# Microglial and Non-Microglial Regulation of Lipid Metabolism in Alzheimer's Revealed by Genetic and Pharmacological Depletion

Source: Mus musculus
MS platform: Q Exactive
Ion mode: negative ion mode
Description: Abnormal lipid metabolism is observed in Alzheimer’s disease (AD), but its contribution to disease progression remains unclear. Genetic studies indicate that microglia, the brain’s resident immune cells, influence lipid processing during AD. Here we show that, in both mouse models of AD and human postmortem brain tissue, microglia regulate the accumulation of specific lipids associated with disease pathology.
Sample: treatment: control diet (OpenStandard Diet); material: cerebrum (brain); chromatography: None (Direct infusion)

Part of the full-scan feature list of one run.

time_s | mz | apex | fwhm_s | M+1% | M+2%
166 | 989.088 | 1.4e4 | 3 | - | -
166 | 833.928 | 1.4e4 | 5 | - | -
166 | 747.477 | 3.6e4 | 6 | - | -
166 | 700.537 | 2.8e4 | 4 | - | -
166 | 754.573 | 2.5e4 | 6 | - | -
166 | 591.461 | 1.9e4 | 9 | - | -
166 | 774.495 | 1.7e4 | 3 | - | -
166 | 813.446 | 1.6e4 | 5 | - | -
167 | 814.735 | 1.5e4 | 3 | - | -
169 | 787.394 | 1.4e4 | 7 | - | -
169 | 758.496 | 1.3e4 | 3 | - | -
169 | 860.433 | 1.2e4 | 4 | - | -
170 | 894.888 | 1.5e4 | 3 | - | -
171 | 881.516 | 7.8e4 | 9 | - | -
171 | 564.534 | 7.7e4 | 2 | - | -
171 | 585.311 | 7.4e4 | 3 | - | -
171 | 812.541 | 7.3e4 | 5 | - | -
171 | 772.527 | 6.8e4 | 2 | - | -
171 | 732.480 | 6.6e4 | 3 | - | -
171 | 882.848 | 5.8e4 | 4 | - | -
171 | 718.464 | 5.4e4 | 6 | 52 | -
171 | 786.564 | 4.6e4 | 8 | - | -
171 | 633.332 | 4.5e4 | 3 | - | -
171 | 629.338 | 4.5e4 | 4 | - | -
171 | 861.232 | 4.4e4 | 4 | - | -
171 | 835.586 | 4.3e4 | 8 | - | -
171 | 673.364 | 3.6e4 | 4 | - | -
171 | 812.443 | 3.5e4 | 4 | - | -
171 | 997.826 | 3.3e4 | 5 | - | -
171 | 834.485 | 3.3e4 | 2 | - | -
171 | 907.925 | 3.1e4 | 9 | - | -
171 | 678.402 | 3.0e4 | 7 | - | -
171 | 678.464 | 2.8e4 | 8 | - | -
171 | 580.337 | 2.7e4 | 6 | - | -
171 | 900.924 | 2.6e4 | 7 | - | -
171 | 983.811 | 2.5e4 | 6 | - | -
171 | 655.420 | 2.5e4 | 4 | - | -
171 | 810.438 | 2.3e4 | 9 | - | -
171 | 929.134 | 2.1e4 | 7 | - | -
171 | 778.900 | 2.1e4 | 10 | - | -
172 | 630.376 | 6.6e4 | 2 | - | -
172 | 693.443 | 6.3e4 | 4 | - | -
172 | 791.937 | 4.9e4 | 6 | - | -
172 | 893.428 | 4.7e4 | 2 | - | -
172 | 850.928 | 4.2e4 | 4 | - | -
172 | 909.928 | 4.1e4 | 6 | - | -
172 | 843.432 | 3.9e4 | 6 | - | -
172 | 856.928 | 3.8e4 | 6 | - | -
172 | 676.441 | 3.4e4 | 6 | - | -
172 | 760.485 | 3.3e4 | 3 | - | -
172 | 767.936 | 2.9e4 | 12 | - | -
172 | 908.845 | 2.7e4 | 7 | - | -
172 | 944.885 | 2.7e4 | 5 | - | -
172 | 621.450 | 2.7e4 | 3 | - | -
172 | 975.422 | 2.6e4 | 5 | - | -
172 | 744.553 | 2.6e4 | 4 | - | -
172 | 876.932 | 2.5e4 | 4 | - | -
172 | 826.549 | 2.4e4 | 8 | - | -
172 | 993.423 | 2.4e4 | 6 | - | -
172 | 836.577 | 2.3e4 | 6 | - | -
172 | 613.269 | 2.2e4 | 5 | - | -
172 | 601.306 | 2.2e4 | 6 | - | -
172 | 828.897 | 1.9e4 | 4 | - | -
172 | 619.492 | 1.8e4 | 7 | - | -
172 | 568.438 | 3.5e4 | 10 | - | -
172 | 975.780 | 2.8e4 | 15 | 75 | -
172 | 585.487 | 2.3e4 | 6 | - | -
172 | 942.806 | 1.9e4 | 5 | - | -
172 | 856.568 | 1.7e4 | 6 | - | -
172 | 555.440 | 1.5e4 | 11 | - | -
173 | 817.933 | 2.6e4 | 6 | - | -
173 | 806.546 | 3.8e4 | 12 | 43 | -
173 | 768.955 | 3.2e4 | 9 | - | -
173 | 867.929 | 2.2e4 | 8 | - | -
173 | 587.503 | 2.0e4 | 13 | - | -
173 | 567.444 | 1.5e4 | 4 | - | -
173 | 939.091 | 1.4e4 | 6 | - | -
173 | 758.387 | 1.2e4 | 6 | - | -
174 | 577.453 | 2.7e4 | 3 | - | -
174 | 678.907 | 1.8e4 | 2 | - | -
174 | 811.896 | 1.6e4 | 4 | - | -
174 | 786.704 | 1.4e4 | 4 | - | -
174 | 902.933 | 1.0e4 | 5 | - | -
174 | 578.273 | 4.8e4 | 4 | - | -
174 | 608.284 | 2.0e4 | 6 | - | -
174 | 566.953 | 1.4e4 | 4 | - | -
175 | 732.480 | 7.1e4 | 4 | - | -
175 | 598.359 | 7.0e4 | 8 | - | -
175 | 726.542 | 6.9e4 | 10 | - | -
175 | 591.476 | 6.7e4 | 2 | - | -
175 | 773.531 | 5.7e4 | 4 | 53 | -
175 | 812.542 | 5.3e4 | 5 | - | -
175 | 979.130 | 5.2e4 | 3 | - | -
175 | 724.484 | 5.2e4 | 8 | - | -
175 | 751.545 | 5.1e4 | 8 | - | -
175 | 736.987 | 4.7e4 | 6 | - | -
175 | 776.507 | 4.6e4 | 7 | - | -
175 | 860.590 | 4.2e4 | 10 | - | -
175 | 760.985 | 4.1e4 | 6 | - | -
175 | 726.499 | 4.0e4 | 9 | 70 | -
175 | 723.477 | 3.6e4 | 4 | 95 | -
175 | 722.339 | 3.2e4 | 10 | - | -
175 | 788.524 | 3.2e4 | 6 | - | -
175 | 644.474 | 2.6e4 | 12 | - | -
175 | 883.924 | 2.5e4 | 6 | - | -
175 | 562.519 | 2.2e4 | 13 | - | -
175 | 718.402 | 2.2e4 | 8 | - | -
175 | 659.450 | 2.2e4 | 13 | - | -
175 | 584.416 | 2.2e4 | 17 | - | -
175 | 784.485 | 2.0e4 | 8 | - | -
175 | 596.470 | 1.9e4 | 3 | - | -
177 | 577.454 | 1.2e4 | 6 | - | -
179 | 973.124 | 1.7e4 | 3 | - | -
179 | 775.546 | 7.7e4 | 2 | - | -
179 | 721.336 | 7.5e4 | 2 | - | -
179 | 591.476 | 5.9e4 | 2 | - | -
179 | 750.498 | 5.7e4 | 2 | - | -
179 | 724.986 | 4.9e4 | 2 | - | -
179 | 742.385 | 4.7e4 | 2 | - | -
179 | 983.843 | 4.3e4 | 2 | - | -
179 | 704.406 | 3.3e4 | 2 | - | -
179 | 747.496 | 3.1e4 | 3 | - | -
179 | 887.607 | 2.7e4 | 2 | - | -
179 | 565.538 | 2.6e4 | 3 | - | -
179 | 841.500 | 2.2e4 | 4 | - | -
179 | 809.431 | 2.1e4 | 2 | - | -
179 | 713.994 | 1.9e4 | 8 | - | -
179 | 703.516 | 1.7e4 | 3 | - | -
179 | 637.446 | 1.7e4 | 4 | - | -
179 | 833.928 | 1.6e4 | 3 | - | -
180 | 658.937 | 4.1e4 | 3 | - | -
180 | 718.401 | 1.7e4 | 5 | - | -
180 | 600.944 | 1.6e4 | 9 | - | -
180 | 656.942 | 1.3e4 | 5 | - | -
183 | 853.844 | 6.9e4 | 24 | - | -
183 | 859.931 | 4.0e4 | 4 | - | -
183 | 785.700 | 3.6e4 | 5 | - | -
183 | 700.537 | 2.3e4 | 5 | - | -
183 | 759.977 | 1.7e4 | 4 | - | -
183 | 809.935 | 4.1e4 | 9 | - | -
183 | 693.443 | 4.1e4 | 3 | - | -
183 | 584.949 | 3.3e4 | 7 | - | -
183 | 822.525 | 2.6e4 | 5 | - | -
183 | 651.405 | 1.8e4 | 6 | - | -
183 | 655.419 | 1.7e4 | 5 | - | -
183 | 589.342 | 1.6e4 | 3 | - | -
184 | 759.938 | 7.2e4 | 5 | - | -
184 | 972.832 | 7.1e4 | 5 | 30 | -
184 | 688.480 | 7.0e4 | 4 | - | -
184 | 728.556 | 5.9e4 | 3 | - | -
184 | 882.847 | 5.7e4 | 4 | - | -
184 | 751.545 | 5.6e4 | 3 | - | -
184 | 941.920 | 4.8e4 | 5 | - | -
184 | 876.428 | 4.3e4 | 5 | - | -
184 | 738.503 | 4.3e4 | 3 | - | -
184 | 975.780 | 4.2e4 | 10 | - | -
184 | 749.530 | 4.2e4 | 5 | - | -
184 | 776.557 | 4.1e4 | 3 | - | -
184 | 983.844 | 4.0e4 | 8 | - | -
184 | 742.537 | 4.0e4 | 4 | - | -
184 | 722.512 | 3.9e4 | 4 | - | -
184 | 778.573 | 3.8e4 | 6 | - | -
184 | 744.552 | 3.8e4 | 3 | - | -
184 | 623.466 | 3.8e4 | 4 | - | -
184 | 754.573 | 3.7e4 | 8 | - | -
184 | 572.430 | 3.6e4 | 4 | - | -
184 | 891.923 | 3.5e4 | 4 | - | -
184 | 722.339 | 3.5e4 | 6 | - | -
184 | 794.568 | 3.5e4 | 4 | - | -
184 | 974.918 | 3.4e4 | 4 | - | -
184 | 639.461 | 3.4e4 | 4 | - | -
184 | 813.732 | 3.4e4 | 6 | 65 | -
184 | 926.425 | 3.2e4 | 4 | - | -
184 | 995.125 | 3.1e4 | 9 | - | -
184 | 550.519 | 3.1e4 | 14 | - | -
184 | 584.416 | 3.0e4 | 5 | - | -
184 | 800.542 | 2.9e4 | 4 | - | -
184 | 974.552 | 2.9e4 | 4 | - | -
184 | 629.337 | 2.8e4 | 3 | - | -
184 | 829.461 | 2.6e4 | 9 | - | -
184 | 765.524 | 2.6e4 | 4 | - | -
184 | 918.489 | 2.5e4 | 8 | - | -
184 | 795.442 | 2.3e4 | 3 | - | -
184 | 798.644 | 2.2e4 | 10 | - | -
184 | 580.337 | 2.1e4 | 6 | - | -
184 | 907.925 | 2.1e4 | 4 | - | -
184 | 808.665 | 2.0e4 | 6 | - | -
184 | 942.806 | 1.9e4 | 14 | - | -
184 | 876.585 | 1.9e4 | 6 | - | -
184 | 637.445 | 1.9e4 | 5 | - | -
184 | 621.450 | 1.9e4 | 5 | - | -
184 | 724.941 | 1.9e4 | 5 | - | -
184 | 781.518 | 1.9e4 | 4 | - | -
184 | 586.323 | 1.8e4 | 9 | - | -
184 | 717.525 | 1.7e4 | 5 | - | -
184 | 591.461 | 1.7e4 | 9 | - | -
184 | 739.169 | 1.6e4 | 4 | - | -
184 | 980.133 | 1.6e4 | 3 | - | -
184 | 569.308 | 1.6e4 | 3 | - | -
184 | 619.492 | 1.6e4 | 11 | - | -
184 | 889.482 | 1.5e4 | 4 | - | -
184 | 578.273 | 7.9e4 | 5 | 38 | -
184 | 709.368 | 4.9e4 | 4 | - | -
184 | 794.545 | 4.3e4 | 5 | - | -
184 | 659.548 | 4.0e4 | 4 | - | -
184 | 806.528 | 4.0e4 | 4 | - | -
184 | 967.085 | 3.6e4 | 3 | - | -
184 | 678.463 | 2.4e4 | 4 | - | -
184 | 760.468 | 2.4e4 | 4 | - | -
184 | 957.921 | 2.3e4 | 4 | - | -
184 | 751.504 | 2.3e4 | 8 | - | -
184 | 626.444 | 2.2e4 | 8 | - | -
184 | 809.572 | 2.1e4 | 4 | - | -
184 | 583.471 | 2.1e4 | 10 | - | -
184 | 704.303 | 2.1e4 | 9 | - | -
184 | 994.941 | 2.1e4 | 5 | - | -
184 | 584.355 | 1.9e4 | 5 | - | -
184 | 861.892 | 1.8e4 | 6 | - | -
184 | 711.475 | 1.8e4 | 9 | - | -
184 | 830.590 | 1.7e4 | 4 | - | -
184 | 788.972 | 1.7e4 | 6 | - | -
184 | 763.000 | 1.5e4 | 5 | - | -
184 | 843.592 | 1.4e4 | 4 | - | -
185 | 812.541 | 4.6e4 | 3 | - | -
185 | 759.433 | 2.2e4 | 6 | - | -
185 | 893.619 | 9.4e3 | 2 | - | -
187 | 837.581 | 1.3e4 | 6 | - | -
188 | 814.559 | 5.6e4 | 10 | - | -
188 | 776.506 | 4.6e4 | 4 | - | -
188 | 708.935 | 3.7e4 | 4 | - | -
188 | 678.463 | 3.5e4 | 6 | - | -
188 | 782.495 | 2.6e4 | 4 | - | -
188 | 834.561 | 2.3e4 | 5 | - | -
188 | 892.531 | 2.2e4 | 9 | - | -
188 | 976.783 | 2.0e4 | 12 | - | -
188 | 939.091 | 2.0e4 | 10 | - | -
188 | 874.605 | 1.8e4 | 7 | - | -
188 | 880.568 | 1.7e4 | 8 | - | -
188 | 863.563 | 7.9e4 | 4 | - | -
188 | 905.619 | 6.7e4 | 3 | - | -
188 | 808.512 | 6.6e4 | 4 | - | -
188 | 812.541 | 6.6e4 | 5 | - | -
188 | 703.299 | 6.0e4 | 4 | - | -
188 | 558.953 | 5.8e4 | 2 | - | -
188 | 724.483 | 5.8e4 | 3 | - | -
188 | 862.605 | 5.6e4 | 3 | 55 | -
188 | 919.835 | 5.3e4 | 4 | - | -
188 | 567.948 | 5.1e4 | 4 | - | -
188 | 660.446 | 5.1e4 | 2 | - | -
188 | 821.514 | 5.1e4 | 9 | - | -
188 | 727.545 | 4.4e4 | 4 | - | -
188 | 758.931 | 4.4e4 | 6 | - | -
188 | 907.635 | 4.3e4 | 5 | - | -
188 | 792.542 | 4.3e4 | 4 | - | -
188 | 786.391 | 4.2e4 | 4 | - | -
188 | 726.499 | 4.2e4 | 5 | 75 | -
188 | 968.941 | 4.0e4 | 3 | - | -
188 | 861.231 | 3.9e4 | 5 | - | -
188 | 993.925 | 3.9e4 | 3 | - | -
188 | 800.542 | 3.8e4 | 4 | - | -
188 | 717.939 | 3.8e4 | 4 | - | -
188 | 774.527 | 3.7e4 | 4 | - | -
188 | 567.533 | 3.6e4 | 3 | - | -
188 | 992.417 | 3.6e4 | 4 | - | -
188 | 909.424 | 3.3e4 | 9 | - | -
188 | 768.955 | 3.2e4 | 6 | - | -
188 | 776.435 | 3.2e4 | 10 | - | -
188 | 624.952 | 3.0e4 | 3 | - | -
188 | 587.503 | 2.8e4 | 4 | - | -
188 | 608.283 | 2.8e4 | 9 | - | -
188 | 585.487 | 2.7e4 | 3 | - | -
188 | 650.941 | 2.7e4 | 4 | - | -
188 | 559.471 | 2.6e4 | 7 | - | -
188 | 834.485 | 2.6e4 | 9 | - | -
188 | 989.087 | 2.5e4 | 5 | - | -
188 | 795.515 | 2.5e4 | 5 | - | -
188 | 876.584 | 2.5e4 | 3 | - | -
188 | 787.566 | 2.4e4 | 8 | - | -
188 | 581.293 | 2.4e4 | 4 | - | -
188 | 664.346 | 2.3e4 | 4 | - | -
188 | 729.561 | 2.3e4 | 7 | - | -
188 | 944.822 | 2.2e4 | 10 | - | -
188 | 740.008 | 2.2e4 | 5 | - | -
188 | 617.330 | 2.1e4 | 8 | - | -
188 | 555.440 | 2.0e4 | 8 | - | -
188 | 943.425 | 1.9e4 | 11 | - | -
188 | 570.339 | 1.9e4 | 4 | - | -
188 | 850.521 | 1.8e4 | 10 | - | -
188 | 789.526 | 1.8e4 | 3 | - | -
188 | 712.986 | 1.8e4 | 5 | 134 | -
188 | 795.442 | 1.8e4 | 3 | - | -
188 | 573.329 | 1.8e4 | 3 | - | -
188 | 734.416 | 1.5e4 | 5 | - | -
188 | 729.542 | 1.4e4 | 5 | - | -
189 | 710.372 | 2.0e4 | 3 | - | -
189 | 710.467 | 1.9e4 | 5 | - | -
189 | 902.932 | 1.8e4 | 12 | - | -
189 | 696.466 | 1.3e4 | 5 | - | -
190 | 796.510 | 3.4e4 | 15 | - | -
190 | 926.425 | 3.4e4 | 8 | - | -
193 | 708.935 | 4.0e4 | 4 | - | -
193 | 584.949 | 3.5e4 | 6 | - | -
193 | 957.128 | 3.2e4 | 5 | - | -
193 | 957.922 | 1.9e4 | 5 | - | -
193 | 647.237 | 1.5e4 | 6 | - | -
194 | 772.526 | 7.9e4 | 4 | - | -
194 | 806.495 | 7.7e4 | 3 | 50 | -
194 | 684.539 | 7.7e4 | 3 | 43 | -
194 | 699.494 | 7.3e4 | 4 | 57 | -
194 | 925.923 | 7.2e4 | 5 | - | -
194 | 769.500 | 7.0e4 | 4 | 47 | -
194 | 773.530 | 6.9e4 | 4 | - | -
194 | 564.534 | 6.8e4 | 4 | - | -
194 | 760.946 | 6.6e4 | 6 | - | -
194 | 748.986 | 6.6e4 | 4 | 141 | -
194 | 782.432 | 6.5e4 | 4 | 35 | -
194 | 759.464 | 6.3e4 | 4 | 47 | -
194 | 991.914 | 6.3e4 | 4 | - | -
194 | 663.422 | 6.2e4 | 4 | 39 | -
194 | 747.978 | 6.2e4 | 3 | - | -
194 | 735.476 | 6.1e4 | 3 | 94 | -
194 | 553.278 | 6.0e4 | 4 | - | -
194 | 973.548 | 6.0e4 | 4 | 51 | -
194 | 942.924 | 6.0e4 | 8 | - | -
194 | 764.521 | 6.0e4 | 4 | 43 | -
194 | 758.531 | 6.0e4 | 4 | - | -
194 | 718.464 | 5.8e4 | 4 | 72 | -
194 | 727.507 | 5.8e4 | 3 | 56 | -
194 | 724.483 | 5.8e4 | 4 | 114 | -
194 | 830.532 | 5.7e4 | 4 | 59 | -
194 | 797.531 | 5.4e4 | 4 | - | -
194 | 886.604 | 5.3e4 | 5 | 55 | -
194 | 801.402 | 5.2e4 | 4 | 43 | -
194 | 798.536 | 5.2e4 | 3 | - | -
194 | 809.515 | 5.2e4 | 4 | - | -
194 | 614.463 | 5.2e4 | 4 | - | -
194 | 564.342 | 5.1e4 | 3 | - | -
194 | 575.466 | 5.1e4 | 4 | 39 | -
194 | 759.535 | 5.1e4 | 4 | - | -
194 | 802.558 | 5.0e4 | 4 | 43 | -
194 | 806.546 | 5.0e4 | 4 | 61 | -
194 | 860.589 | 4.9e4 | 4 | 52 | -
194 | 772.484 | 4.9e4 | 3 | 71 | -
194 | 841.929 | 4.9e4 | 4 | - | -
194 | 917.486 | 4.9e4 | 6 | 46 | -
194 | 913.528 | 4.7e4 | 4 | 61 | -
194 | 864.567 | 4.7e4 | 4 | - | -
194 | 703.192 | 4.6e4 | 4 | - | -
194 | 861.546 | 4.6e4 | 3 | 47 | -
194 | 808.568 | 4.5e4 | 5 | - | -
194 | 607.471 | 4.5e4 | 4 | - | -
194 | 821.543 | 4.5e4 | 4 | - | -
194 | 592.479 | 4.4e4 | 3 | - | -
194 | 741.941 | 4.4e4 | 4 | - | -
194 | 841.499 | 4.2e4 | 3 | - | -
194 | 852.573 | 4.2e4 | 4 | - | -
194 | 842.588 | 4.1e4 | 4 | 192 | -
194 | 713.993 | 4.1e4 | 4 | - | -
194 | 747.477 | 4.1e4 | 5 | - | -
194 | 729.455 | 4.1e4 | 3 | - | -
194 | 792.542 | 4.1e4 | 3 | - | -
194 | 789.476 | 4.1e4 | 7 | - | -
194 | 815.562 | 4.0e4 | 3 | - | -
194 | 733.413 | 3.8e4 | 4 | - | -
194 | 826.431 | 3.8e4 | 4 | - | -
194 | 557.309 | 3.8e4 | 5 | - | -
194 | 685.515 | 3.7e4 | 4 | - | -
194 | 747.495 | 3.7e4 | 5 | - | -
194 | 855.500 | 3.7e4 | 4 | - | -
194 | 700.525 | 3.6e4 | 4 | - | -
194 | 924.924 | 3.5e4 | 5 | - | -
194 | 893.428 | 3.5e4 | 4 | 85 | -
194 | 784.484 | 3.4e4 | 5 | 78 | -
194 | 844.605 | 3.4e4 | 4 | - | -
194 | 665.437 | 3.4e4 | 11 | - | -
194 | 983.811 | 3.4e4 | 6 | - | -
194 | 998.830 | 3.3e4 | 4 | - | -
194 | 854.495 | 3.3e4 | 4 | - | -
194 | 790.937 | 3.2e4 | 10 | - | -
194 | 976.421 | 3.2e4 | 5 | - | -
194 | 712.483 | 3.2e4 | 3 | - | -
194 | 981.842 | 3.1e4 | 5 | - | -
194 | 605.455 | 3.1e4 | 4 | - | -
194 | 724.939 | 3.0e4 | 4 | - | -
194 | 809.612 | 2.9e4 | 5 | - | -
194 | 593.492 | 2.8e4 | 5 | - | -
194 | 760.440 | 2.8e4 | 6 | - | -
194 | 550.518 | 2.8e4 | 3 | - | -
194 | 644.473 | 2.7e4 | 4 | - | -
194 | 862.234 | 2.6e4 | 4 | - | -
194 | 563.302 | 2.6e4 | 5 | 107 | -
194 | 892.616 | 2.6e4 | 14 | - | -
194 | 800.931 | 2.5e4 | 8 | - | -
194 | 589.460 | 2.5e4 | 5 | - | -
194 | 834.947 | 2.5e4 | 10 | - | -
194 | 576.447 | 2.4e4 | 3 | - | -
194 | 596.470 | 2.4e4 | 6 | - | -
194 | 767.936 | 2.4e4 | 5 | - | -
194 | 929.133 | 2.3e4 | 5 | - | -
194 | 993.422 | 2.3e4 | 4 | - | -
